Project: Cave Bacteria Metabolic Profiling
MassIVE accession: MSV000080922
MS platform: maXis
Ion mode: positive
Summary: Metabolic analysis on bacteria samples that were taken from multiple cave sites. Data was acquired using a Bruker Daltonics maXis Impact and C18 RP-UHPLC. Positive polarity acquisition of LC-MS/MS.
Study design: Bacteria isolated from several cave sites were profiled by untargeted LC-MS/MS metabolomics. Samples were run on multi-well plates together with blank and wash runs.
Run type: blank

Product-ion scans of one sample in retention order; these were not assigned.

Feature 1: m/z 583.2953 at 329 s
low abundance [below 10%]: 435.8634 / 409.2253 / 363.1922 / 336.3521 / 189.0149 / 185.0540
less abundant [10-50%]: 562.1627 / 510.9701 / 431.0214 / 425.0383 / 424.3372 / 419.4214 / 412.6867 / 411.1940 / 325.1886 / 312.1556 / 293.0804 / 267.0142 / 212.1293 / 130.0862 / 127.0479
abundant [above 50% of base peak]: 583.2944

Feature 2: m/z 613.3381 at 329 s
less abundant [10-50%]: 579.1133 / 567.2728 / 505.2428 / 468.7863 / 464.0897 / 450.4665 / 448.1320 / 443.2223 / 413.4819 / 404.8611 / 404.7932 / 396.1426 / 388.9185 / 378.7619 / 325.2296 / 324.0778 / 211.1169 / 201.1328 / 158.0719 / 136.0938 / 101.0751
abundant [above 50% of base peak]: 613.3448

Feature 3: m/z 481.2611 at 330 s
low abundance [below 10%]: 479.0203 / 478.7680 / 453.8183 / 443.2977 / 390.6688 / 382.8776 / 361.2156 / 354.2165 / 325.8731 / 305.0230 / 295.1798 / 254.0961 / 253.1264 / 233.9147 / 231.1231 / 173.1375 / 163.0946 / 157.1311 / 156.8945 / 110.0732
less abundant [10-50%]: 172.0974
abundant [above 50% of base peak]: 481.2614

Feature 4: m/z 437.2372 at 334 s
low abundance [below 10%]: 419.2097 / 377.9693 / 323.8810 / 319.6628 / 304.0846 / 301.1429 / 297.0613 / 294.2244 / 259.1598 / 242.0902 / 230.0214 / 193.1416 / 160.0951 / 153.0639 / 150.1001 / 143.9756 / 129.1332 / 116.0726
less abundant [10-50%]: 268.0932 / 242.1264 / 129.1000
abundant [above 50% of base peak]: 437.2363

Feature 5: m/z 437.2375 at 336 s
low abundance [below 10%]: 372.4446 / 331.2206 / 288.2275 / 274.8635 / 210.0903 / 140.0695 / 129.0657
less abundant [10-50%]: 372.1800 / 339.0334 / 329.9154 / 298.0830 / 256.9760 / 221.1131 / 183.1564 / 172.1023 / 158.0927 / 147.1161 / 129.1024 / 122.0742 / 101.9766 / 99.0827
abundant [above 50% of base peak]: 437.2369

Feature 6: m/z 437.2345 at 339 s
less abundant [10-50%]: 404.1978 / 391.0739 / 348.1745 / 336.8441 / 329.1804 / 324.8156 / 305.9491 / 296.1713 / 292.9541 / 274.8664 / 268.9337 / 253.1313 / 248.1245 / 242.0687 / 217.1346 / 211.0669 / 185.0565 / 141.9554 / 136.0784 / 120.0803 / 102.0564
abundant [above 50% of base peak]: 437.2369

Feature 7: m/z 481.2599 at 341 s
low abundance [below 10%]: 441.4539 / 406.9436 / 393.2859 / 343.8813 / 316.6772 / 315.0522 / 301.1695 / 240.0839 / 233.0430 / 230.1540 / 226.1566 / 213.1250 / 138.0931
less abundant [10-50%]: 416.8594 / 316.1751 / 266.1244 / 246.7985 / 238.0922 / 212.0855 / 159.0305 / 110.0713
abundant [above 50% of base peak]: 481.2635

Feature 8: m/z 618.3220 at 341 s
less abundant [10-50%]: 562.7462 / 513.7859 / 470.7165 / 450.2302 / 415.9688 / 413.8457 / 370.0386 / 322.1946 / 182.8107 / 149.0838 / 132.0842 / 110.0846 / 60.9784
abundant [above 50% of base peak]: 540.0115 / 458.2585 / 370.0119 / 367.2220 / 341.1818 / 266.1257 / 235.1202 / 158.0822 / 147.0755

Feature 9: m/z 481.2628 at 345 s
low abundance [below 10%]: 406.8397 / 380.9433 / 332.2270 / 330.9670 / 327.9039 / 251.0042 / 237.0048 / 221.1281 / 209.1403 / 205.0155 / 173.1011 / 167.0841 / 166.1373 / 117.0749 / 93.0437
less abundant [10-50%]: 455.7347 / 401.1701 / 313.2098 / 307.0348 / 302.0880 / 129.1039
abundant [above 50% of base peak]: 481.2636

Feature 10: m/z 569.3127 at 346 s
less abundant [10-50%]: 515.6940 / 395.0701 / 393.2074 / 389.4011 / 380.1329 / 365.1606 / 346.0450 / 317.2083 / 305.0804 / 301.1628 / 300.1612 / 294.9445 / 247.1135 / 230.8876 / 214.0820 / 212.1418 / 183.1505 / 172.0963 / 156.9643 / 115.0533 / 110.0701
abundant [above 50% of base peak]: 569.3120

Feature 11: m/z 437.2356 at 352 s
low abundance [below 10%]: 301.0593 / 225.1337 / 163.8674
less abundant [10-50%]: 381.1606 / 373.1696 / 343.0637 / 312.8124 / 302.8451 / 274.8730 / 267.1278 / 228.0241 / 227.8620 / 211.1228 / 190.1012 / 173.0618 / 169.9665 / 156.1013 / 141.0663 / 130.0543 / 129.1030 / 105.0668
abundant [above 50% of base peak]: 437.2386

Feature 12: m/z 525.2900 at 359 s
low abundance [below 10%]: 514.5625 / 441.0249 / 435.9550 / 395.1064 / 367.1277 / 331.6913 / 299.0386 / 296.2528 / 290.2967 / 282.1684 / 259.7944 / 254.0930 / 214.9821 / 211.1376 / 201.1633 / 193.0577 / 173.1014 / 164.1171 / 128.9890 / 123.9129
less abundant [10-50%]: 172.1023
abundant [above 50% of base peak]: 525.2904

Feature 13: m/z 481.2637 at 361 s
low abundance [below 10%]: 424.0392 / 420.2164 / 406.7607 / 359.0174 / 320.8414 / 312.8872 / 289.1433 / 276.8780 / 266.2130 / 245.1084 / 241.0931 / 240.0972 / 235.0906 / 206.0877 / 200.1386 / 186.0400 / 165.0635 / 156.1043 / 152.9833 / 109.0925
less abundant [10-50%]: 248.0829
abundant [above 50% of base peak]: 481.2640

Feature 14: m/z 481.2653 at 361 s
low abundance [below 10%]: 412.0475 / 397.9814 / 377.1564 / 338.1641 / 316.2194 / 297.0492 / 257.9721 / 240.1007 / 206.8908 / 181.1224 / 173.0784 / 165.9205 / 164.9770 / 163.9776 / 137.1564
less abundant [10-50%]: 445.2275 / 254.1011 / 201.0371 / 200.1278 / 172.0971 / 168.0370
abundant [above 50% of base peak]: 481.2657

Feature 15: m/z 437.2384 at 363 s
low abundance [below 10%]: 409.0617 / 357.6948 / 345.2335 / 316.0954 / 304.1658 / 296.1212 / 289.1065 / 283.0714 / 257.0947 / 239.0821 / 237.1321 / 226.0961 / 211.9940 / 197.0016 / 186.1161 / 172.0941 / 129.1038 / 111.9829 / 110.0706
less abundant [10-50%]: 324.9280 / 212.0345
abundant [above 50% of base peak]: 437.2376

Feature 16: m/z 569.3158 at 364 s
low abundance [below 10%]: 490.2075 / 481.0086 / 457.3166 / 441.4728 / 411.8647 / 358.9177 / 355.0043 / 337.7619 / 331.0950 / 304.0895 / 269.1305 / 199.1502 / 199.1137 / 152.1437 / 144.0980 / 130.0821
less abundant [10-50%]: 567.3656 / 387.2053 / 329.0113 / 204.0669 / 155.0408
abundant [above 50% of base peak]: 569.3184

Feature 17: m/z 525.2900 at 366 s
low abundance [below 10%]: 523.2938 / 482.2821 / 482.2472 / 478.0266 / 433.7795 / 407.8882 / 384.2224 / 360.8972 / 358.1947 / 322.1639 / 309.1189 / 297.1344 / 295.1435 / 293.0538 / 271.1952 / 251.9917 / 251.1909 / 198.0687 / 168.0651 / 158.0811
less abundant [10-50%]: 172.0977
abundant [above 50% of base peak]: 525.2894

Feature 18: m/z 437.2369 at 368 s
low abundance [below 10%]: 303.1474 / 301.2848 / 252.1623 / 224.1127 / 223.1021 / 155.9778 / 140.0653 / 130.0821 / 110.0685 / 68.9804
less abundant [10-50%]: 435.0310 / 418.2674 / 383.7240 / 363.1858 / 325.2040 / 265.1894 / 238.0719 / 213.0633 / 212.0945 / 144.0193 / 132.9154
abundant [above 50% of base peak]: 437.2385

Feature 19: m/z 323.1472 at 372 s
low abundance [below 10%]: 308.0358 / 283.1275 / 252.1298 / 234.1798 / 224.1151 / 206.2587 / 187.1503 / 177.0783 / 163.1458 / 153.0224 / 150.9858 / 140.0649 / 139.1091 / 123.0823
less abundant [10-50%]: 321.1971 / 251.1249 / 236.0849 / 231.0269 / 175.1131 / 164.1145 / 155.0107
abundant [above 50% of base peak]: 323.1452

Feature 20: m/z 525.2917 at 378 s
low abundance [below 10%]: 343.2305 / 336.2399 / 335.1581 / 307.1229 / 298.2456 / 298.0980 / 296.3707 / 279.1550 / 227.9588 / 213.8763 / 211.1429 / 204.9763 / 177.0468 / 175.9931 / 172.0945 / 169.9878 / 165.1044 / 158.0751 / 148.1152 / 139.0859
less abundant [10-50%]: 249.1058
abundant [above 50% of base peak]: 525.2898

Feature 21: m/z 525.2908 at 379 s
low abundance [below 10%]: 523.4685 / 468.3194 / 446.2173 / 436.0347 / 381.2901 / 345.2997 / 337.1445 / 335.1557 / 329.2419 / 309.2238 / 303.2545 / 295.2130 / 293.2104 / 292.1936 / 280.8948 / 279.1452 / 267.0766 / 254.0976 / 250.1177
less abundant [10-50%]: 360.2330 / 301.1536
abundant [above 50% of base peak]: 525.2892

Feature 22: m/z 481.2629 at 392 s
low abundance [below 10%]: 479.2369 / 439.0693 / 438.3116 / 387.1418 / 343.2302 / 333.1664 / 319.1478 / 316.2149 / 302.1577 / 261.3121 / 248.9429 / 235.9903 / 233.8546 / 223.0600 / 197.1965 / 189.0139 / 174.0940 / 161.8914 / 157.8325 / 151.1153 / 149.0262
abundant [above 50% of base peak]: 481.2634

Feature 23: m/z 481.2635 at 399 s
low abundance [below 10%]: 437.2424 / 389.0604 / 365.2105 / 347.7634 / 346.3562 / 345.3137 / 343.2234 / 321.2315 / 283.2763 / 276.1338 / 254.1030 / 248.8801 / 238.1295 / 206.0531 / 195.1167 / 173.0751 / 172.0996 / 167.9900 / 158.0847 / 142.9592
less abundant [10-50%]: 344.2230
abundant [above 50% of base peak]: 481.2634

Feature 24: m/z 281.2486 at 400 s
low abundance [below 10%]: 279.2445 / 279.1866 / 211.1118 / 197.1520 / 184.8864 / 165.1732 / 165.1272 / 157.9800 / 139.1163 / 130.9994 / 122.0327 / 121.1028 / 119.0992 / 119.0537 / 109.1007 / 102.1394 / 97.0984 / 95.0882
less abundant [10-50%]: 150.0269 / 135.1144 / 121.0285
abundant [above 50% of base peak]: 149.0235

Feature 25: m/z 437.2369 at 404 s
low abundance [below 10%]: 435.2339 / 421.1621 / 389.7002 / 325.0995 / 323.0847 / 277.1458 / 265.1663 / 214.1756 / 212.1094 / 208.1674 / 197.0878 / 185.9097 / 184.8838 / 175.1474 / 166.0097 / 148.9970 / 141.9961 / 140.0674 / 112.0900 / 95.0855 / 66.0696
abundant [above 50% of base peak]: 437.2367

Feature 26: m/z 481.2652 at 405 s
low abundance [below 10%]: 478.3259 / 463.4190 / 434.2366 / 425.8254 / 417.1818 / 327.7031 / 315.1837 / 311.1699 / 276.8711 / 270.1615 / 266.2031 / 241.0497 / 219.1408 / 211.8894 / 184.8888 / 177.9789 / 172.0954 / 145.0610 / 125.1330 / 109.1048
less abundant [10-50%]: 135.0042
abundant [above 50% of base peak]: 481.2630

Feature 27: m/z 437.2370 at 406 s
low abundance [below 10%]: 435.3134 / 435.2244 / 380.4245 / 363.0980 / 356.9013 / 326.1217 / 321.2401 / 272.0369 / 267.1217 / 256.3044 / 249.1156 / 239.1093 / 237.2227 / 226.9513 / 226.1229 / 203.0738 / 183.1151 / 169.0327 / 135.0781 / 107.0836
less abundant [10-50%]: 184.8880
abundant [above 50% of base peak]: 437.2384

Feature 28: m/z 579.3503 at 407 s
low abundance [below 10%]: 479.2468 / 476.2804 / 396.2097 / 394.9406 / 384.7339 / 348.1864 / 346.8042 / 346.2344 / 319.2302 / 305.2478 / 297.8918 / 229.1516 / 214.1203 / 208.0269 / 171.0571 / 159.1188 / 152.0674 / 126.0686 / 70.8819
less abundant [10-50%]: 301.1568 / 184.8867
abundant [above 50% of base peak]: 579.3531

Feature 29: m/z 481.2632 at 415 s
low abundance [below 10%]: 479.2914 / 478.3214 / 461.4055 / 440.6577 / 432.3145 / 390.2317 / 374.3078 / 368.7216 / 365.3019 / 348.3866 / 316.1795 / 315.2224 / 269.8021 / 219.2555 / 209.0858 / 193.0454 / 186.1149 / 137.1374 / 135.0850 / 133.0871
less abundant [10-50%]: 172.0992
abundant [above 50% of base peak]: 481.2632

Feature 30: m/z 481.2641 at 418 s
low abundance [below 10%]: 479.4454 / 479.2430 / 462.4013 / 448.3989 / 384.8730 / 373.9505 / 350.0846 / 346.7156 / 344.2586 / 344.2180 / 343.2240 / 284.8252 / 251.0489 / 198.1273 / 184.8941 / 172.0958 / 153.9485 / 149.0577 / 124.0148 / 108.8994 / 95.0894
abundant [above 50% of base peak]: 481.2633

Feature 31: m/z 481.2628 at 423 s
low abundance [below 10%]: 452.6761 / 443.3776 / 404.8015 / 388.3036 / 376.1978 / 363.2828 / 346.1006 / 330.1792 / 324.1353 / 249.1213 / 233.9393 / 203.0038 / 197.1236 / 186.1099 / 184.8905 / 172.0957 / 156.8946 / 136.1543 / 101.0232
less abundant [10-50%]: 479.2408 / 421.3488
abundant [above 50% of base peak]: 481.2633

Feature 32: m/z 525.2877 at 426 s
low abundance [below 10%]: 523.5964 / 477.8294 / 469.4024 / 440.3648 / 387.3366 / 359.1648 / 357.0545 / 340.7848 / 319.2296 / 303.1150 / 301.1490 / 300.8317 / 245.1153 / 218.0764 / 176.0083 / 162.9272
less abundant [10-50%]: 522.5844 / 385.8085 / 367.8092 / 190.9017 / 184.8903
abundant [above 50% of base peak]: 525.2884

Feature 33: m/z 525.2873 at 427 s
low abundance [below 10%]: 523.6049 / 522.7186 / 499.3097 / 387.2079 / 359.2254 / 359.0220 / 346.7901 / 333.1879 / 304.8239 / 281.1243 / 252.8754 / 226.8971 / 190.8992 / 181.0201 / 177.0465 / 162.9934 / 161.1309 / 95.8954 / 95.0835
less abundant [10-50%]: 267.1766 / 184.8887
abundant [above 50% of base peak]: 525.2872

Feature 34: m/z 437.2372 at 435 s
low abundance [below 10%]: 435.2160 / 381.3277 / 380.8310 / 322.8590 / 320.8815 / 316.2498 / 304.3138 / 301.1333 / 252.8774 / 248.8391 / 239.0843 / 238.0250 / 226.9209 / 186.8809 / 185.8850 / 173.0462 / 172.1244 / 140.9814 / 98.0584 / 96.9964
less abundant [10-50%]: 184.8903
abundant [above 50% of base peak]: 437.2328

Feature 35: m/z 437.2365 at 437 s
low abundance [below 10%]: 420.0938 / 393.3777 / 393.2713 / 381.3128 / 368.8094 / 349.1848 / 345.0591 / 343.2485 / 297.1922 / 287.8870 / 272.8866 / 270.3215 / 249.0214 / 244.0960 / 205.1412 / 203.9869 / 182.8918 / 182.0031 / 163.1534 / 125.0595
less abundant [10-50%]: 184.8889
abundant [above 50% of base peak]: 437.2368

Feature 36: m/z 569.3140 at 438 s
low abundance [below 10%]: 553.2580 / 345.7795 / 296.0385 / 284.8164 / 268.8137 / 252.8820 / 246.8492 / 233.0376 / 190.1070 / 185.8880 / 158.0773 / 122.0941
less abundant [10-50%]: 485.7494 / 373.8772 / 347.2893 / 327.2462 / 324.7768 / 253.1792 / 184.8898 / 176.9303 / 173.1093
abundant [above 50% of base peak]: 569.3158

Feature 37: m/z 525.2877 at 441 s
low abundance [below 10%]: 523.2837 / 501.9475 / 476.2281 / 389.2919 / 373.7657 / 367.3715 / 357.4007 / 357.2354 / 355.3293 / 320.8659 / 307.8440 / 298.9355 / 293.1248 / 284.8226 / 211.1434 / 201.0393 / 185.1542 / 160.9115 / 87.0426
less abundant [10-50%]: 252.8769 / 184.8873
abundant [above 50% of base peak]: 525.2892

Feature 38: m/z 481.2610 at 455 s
low abundance [below 10%]: 478.1598 / 390.7911 / 382.1938 / 380.8000 / 362.6997 / 352.1995 / 297.8226 / 296.9793 / 292.2130 / 291.0147 / 263.1658 / 262.8112 / 239.1426 / 229.9704 / 214.9031 / 212.0944 / 185.9988 / 185.8958 / 161.0122 / 134.0886
less abundant [10-50%]: 172.0944
abundant [above 50% of base peak]: 481.2629

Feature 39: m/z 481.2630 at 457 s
low abundance [below 10%]: 443.8504 / 401.6519 / 341.8422 / 333.8808 / 285.7997 / 263.3107 / 226.9626 / 204.0659 / 198.9529 / 187.0194 / 181.0251 / 173.0984 / 172.1268 / 172.0991 / 140.9718 / 129.0994
less abundant [10-50%]: 479.2554 / 254.0966 / 186.1098 / 184.8861 / 111.1153
abundant [above 50% of base peak]: 481.2625

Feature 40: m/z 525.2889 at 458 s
low abundance [below 10%]: 523.4779 / 478.8506 / 428.8402 / 387.2933 / 365.0578 / 338.1110 / 337.1175 / 319.3252 / 304.8094 / 282.8225 / 267.9857 / 256.9245 / 249.1116 / 216.9738 / 211.0360 / 200.8556 / 198.9108 / 191.0367 / 173.1009 / 164.9205
less abundant [10-50%]: 184.8897
abundant [above 50% of base peak]: 525.2885

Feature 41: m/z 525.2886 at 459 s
low abundance [below 10%]: 459.8048 / 426.2552 / 419.9625 / 321.2026 / 283.1638 / 254.1348 / 244.8508 / 242.8858 / 231.0870 / 222.8874 / 219.1108 / 211.1516 / 202.8921 / 197.0705 / 184.0600 / 181.0225 / 173.0984 / 172.1034 / 141.0734 / 136.0707
less abundant [10-50%]: 158.0845
abundant [above 50% of base peak]: 525.2875

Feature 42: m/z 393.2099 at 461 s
low abundance [below 10%]: 328.8869 / 298.8659 / 295.9862 / 266.0789 / 252.8559 / 251.2180 / 227.8857 / 226.9505 / 195.0690 / 193.2050 / 188.1055 / 184.8914 / 184.0571 / 170.9681 / 166.0885 / 133.1004 / 126.9760 / 126.8774
less abundant [10-50%]: 347.1808 / 174.9898 / 172.0120
abundant [above 50% of base peak]: 393.2082

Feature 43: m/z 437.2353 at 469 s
low abundance [below 10%]: 435.1986 / 433.3139 / 349.2431 / 349.1948 / 332.3966 / 290.1333 / 278.8251 / 273.8388 / 252.8559 / 234.9007 / 226.0697 / 220.9151 / 214.8852 / 183.1010 / 149.9781 / 141.0567 / 129.1060 / 120.0792 / 117.0468
less abundant [10-50%]: 300.0561 / 163.0031
abundant [above 50% of base peak]: 437.2343

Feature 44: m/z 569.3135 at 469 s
low abundance [below 10%]: 559.7744 / 540.8983 / 529.9741 / 480.3610 / 451.6610 / 310.8358 / 301.2762 / 287.8928 / 243.1334 / 230.1087 / 226.0679 / 220.1181 / 219.1106 / 173.1087 / 170.9629 / 167.0788 / 120.0770
less abundant [10-50%]: 567.2914 / 470.7335 / 301.1555 / 206.9381
abundant [above 50% of base peak]: 569.3133

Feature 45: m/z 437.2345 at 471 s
low abundance [below 10%]: 408.6571 / 254.0646 / 229.0694 / 203.0219 / 186.1231 / 169.1379 / 167.1660 / 158.0828
less abundant [10-50%]: 391.7377 / 349.0645 / 346.9101 / 333.8584 / 331.8275 / 297.0128 / 295.1931 / 279.0771 / 231.9031 / 202.0798 / 191.7763 / 173.0981 / 150.1316
abundant [above 50% of base peak]: 437.2357

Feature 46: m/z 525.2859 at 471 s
low abundance [below 10%]: 490.8735 / 459.4885 / 437.4529 / 427.8770 / 425.9055 / 393.9085 / 381.1521 / 370.7688 / 257.9065 / 173.9805 / 172.0895 / 166.0934 / 158.0842 / 142.9778 / 130.0880
less abundant [10-50%]: 443.1087 / 403.9052 / 239.0252 / 231.1107 / 176.1161 / 156.0822
abundant [above 50% of base peak]: 525.2873

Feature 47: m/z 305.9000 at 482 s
less abundant [10-50%]: 254.8868 / 232.9249 / 224.8916 / 216.8716 / 215.9466 / 208.8845 / 202.8747 / 201.8619 / 200.8688 / 195.1109 / 191.8740 / 180.8874 / 178.8830 / 173.8721 / 172.8617 / 162.8734 / 136.9975 / 127.8647 / 127.1128 / 110.0660
abundant [above 50% of base peak]: 226.8925 / 190.8734

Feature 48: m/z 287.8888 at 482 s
less abundant [10-50%]: 246.8580 / 236.8723 / 227.8965 / 224.8975 / 218.8638 / 198.9027 / 189.8757 / 188.8767 / 181.9920 / 179.8778 / 171.8652 / 170.8631 / 167.9718 / 162.8768 / 160.8867 / 156.8634 / 155.8740
abundant [above 50% of base peak]: 226.8947 / 208.8820 / 190.8737 / 180.8888 / 172.8628

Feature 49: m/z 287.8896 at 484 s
less abundant [10-50%]: 264.8743 / 249.9062 / 236.8782 / 214.8855 / 207.8864 / 201.8720 / 200.8694 / 197.8904 / 192.9085 / 188.8765 / 180.8892 / 174.8998 / 162.8786 / 157.8896 / 156.8666 / 144.8656 / 128.8707 / 124.8771
abundant [above 50% of base peak]: 226.8947 / 208.8813 / 190.8724 / 172.8610

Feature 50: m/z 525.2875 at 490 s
low abundance [below 10%]: 492.8633 / 465.2388 / 445.2676 / 403.1397 / 373.9306 / 327.3141 / 257.0524 / 256.1099 / 248.9013 / 243.9374 / 232.9268
less abundant [10-50%]: 418.8857 / 408.2325 / 392.8255 / 358.7094 / 343.1155 / 286.0951 / 234.9621 / 148.0882 / 131.8629 / 102.0569
abundant [above 50% of base peak]: 525.2901

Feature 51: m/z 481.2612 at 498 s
less abundant [10-50%]: 437.9665 / 368.4489 / 366.8672 / 355.1779 / 323.3511 / 318.0195 / 266.9085 / 264.8667 / 246.8603 / 238.8980 / 236.9154 / 235.1258 / 232.9265 / 230.8893 / 214.9157 / 210.9230 / 192.9113 / 160.8856 / 158.0809 / 149.0229 / 90.9215
abundant [above 50% of base peak]: 481.2597

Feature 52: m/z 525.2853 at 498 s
low abundance [below 10%]: 522.8040 / 469.0910 / 449.8498 / 436.4305 / 276.8300 / 270.1405 / 232.9238 / 226.9561 / 215.1298 / 205.9952 / 200.9426 / 138.0741 / 116.0873
less abundant [10-50%]: 459.1367 / 388.8785 / 344.3009 / 275.1096 / 240.1759 / 226.8603 / 214.9150 / 158.9308
abundant [above 50% of base peak]: 525.2860

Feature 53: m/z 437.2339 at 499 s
low abundance [below 10%]: 426.2746 / 391.7532 / 389.7414 / 355.2378 / 339.0650 / 304.9651 / 235.1191 / 210.1125 / 192.9131 / 178.0576
less abundant [10-50%]: 406.3095 / 376.8177 / 353.8604 / 310.1558 / 254.1278 / 250.9397 / 232.9259 / 214.9165 / 164.0833 / 141.9598 / 130.0873
abundant [above 50% of base peak]: 437.2325

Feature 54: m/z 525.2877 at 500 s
less abundant [10-50%]: 517.8035 / 511.3374 / 494.5140 / 464.6548 / 459.1310 / 452.7473 / 448.4433 / 425.2457 / 415.3471 / 389.7340 / 301.1624 / 286.8380 / 257.1045 / 245.1365 / 232.9252 / 226.1844 / 221.1278 / 214.9151 / 172.0984 / 143.1205 / 110.0723
abundant [above 50% of base peak]: 525.2863

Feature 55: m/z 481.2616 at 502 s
less abundant [10-50%]: 474.0394 / 471.2693 / 391.3847 / 382.2133 / 371.2523 / 366.1377 / 335.2045 / 322.9912 / 318.8765 / 287.1484 / 249.1465 / 248.9027 / 215.9126 / 214.9200 / 192.9111 / 183.0771 / 172.0950 / 163.9769 / 158.0827 / 129.1012 / 110.0702
abundant [above 50% of base peak]: 481.2609

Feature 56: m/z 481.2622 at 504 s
less abundant [10-50%]: 428.8488 / 414.9953 / 413.0313 / 378.7583 / 376.8033 / 366.0462 / 348.3415 / 330.8549 / 308.1365 / 284.9247 / 266.9124 / 259.1622 / 250.9349 / 248.8966 / 238.8998 / 230.8855 / 214.9131 / 144.1069 / 136.0823 / 131.0719 / 110.0724
abundant [above 50% of base peak]: 481.2621

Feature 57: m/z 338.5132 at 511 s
less abundant [10-50%]: 297.0580 / 285.1116 / 255.1428 / 254.1507 / 253.0638 / 248.1553 / 244.1661 / 240.1334 / 235.0821 / 217.1340 / 214.1257 / 206.8612 / 201.1255 / 172.0096 / 168.1161 / 147.1126 / 139.1242 / 129.1024 / 111.0809 / 110.0965
abundant [above 50% of base peak]: 271.0767 / 110.0721

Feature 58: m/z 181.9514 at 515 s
low abundance [below 10%]: 122.0825 / 119.0617
less abundant [10-50%]: 176.9796 / 172.9751 / 169.9246 / 168.0383 / 160.9172 / 159.9289 / 155.9693 / 145.9762 / 141.9601 / 140.9479 / 133.0727 / 128.9397 / 126.9668 / 113.9654 / 111.9666 / 101.9467 / 100.9333 / 98.9661 / 96.9373
abundant [above 50% of base peak]: 97.9690

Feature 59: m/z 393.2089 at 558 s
less abundant [10-50%]: 386.9142 / 347.1851 / 343.8188 / 329.1746 / 327.2239 / 327.1701 / 311.1638 / 309.1537 / 308.1443 / 307.1347 / 306.1508 / 291.0655 / 255.9188 / 246.8299 / 241.0368 / 240.8609 / 217.0706 / 208.0751 / 195.0165 / 193.0699 / 191.0149
abundant [above 50% of base peak]: 393.2109

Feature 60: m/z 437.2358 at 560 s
low abundance [below 10%]: 381.8675 / 369.7791 / 365.1722 / 355.0966 / 354.9343 / 349.1435 / 342.8945 / 331.2095 / 324.1855 / 311.6745 / 308.1715 / 283.0837 / 226.1072 / 226.0699 / 226.0026 / 197.0344 / 158.0822 / 152.0549 / 136.0755 / 110.0790 / 99.0906
abundant [above 50% of base peak]: 437.2361

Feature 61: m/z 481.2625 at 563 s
low abundance [below 10%]: 479.0557 / 413.1631 / 372.0110 / 355.9324 / 321.9881 / 298.2344 / 298.1306 / 287.0271 / 254.0950 / 235.0443 / 220.9125 / 220.1391 / 217.9297 / 213.0189 / 187.9068 / 186.1263 / 181.0983 / 176.1033 / 174.9972 / 172.0958 / 148.0518
abundant [above 50% of base peak]: 481.2626

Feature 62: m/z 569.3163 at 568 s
low abundance [below 10%]: 485.9066 / 445.9516 / 423.1504 / 411.2866 / 381.7433 / 370.2228 / 370.1463 / 360.3565 / 347.1555 / 342.9866 / 324.1749 / 310.1184 / 273.8788 / 231.1245 / 230.0730 / 217.1118 / 213.0945 / 200.0932 / 199.1225 / 162.1012 / 140.9791
abundant [above 50% of base peak]: 569.3141

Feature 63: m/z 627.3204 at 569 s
less abundant [10-50%]: 621.8164 / 583.2642 / 569.3134 / 511.0734 / 489.4799 / 467.7461 / 464.9644 / 458.9319 / 454.5222 / 451.2016 / 437.6538 / 414.9552 / 411.9077 / 366.1644 / 338.6783 / 310.1079 / 246.0375 / 213.0916 / 181.1083 / 130.0907 / 129.1008
abundant [above 50% of base peak]: 627.3214
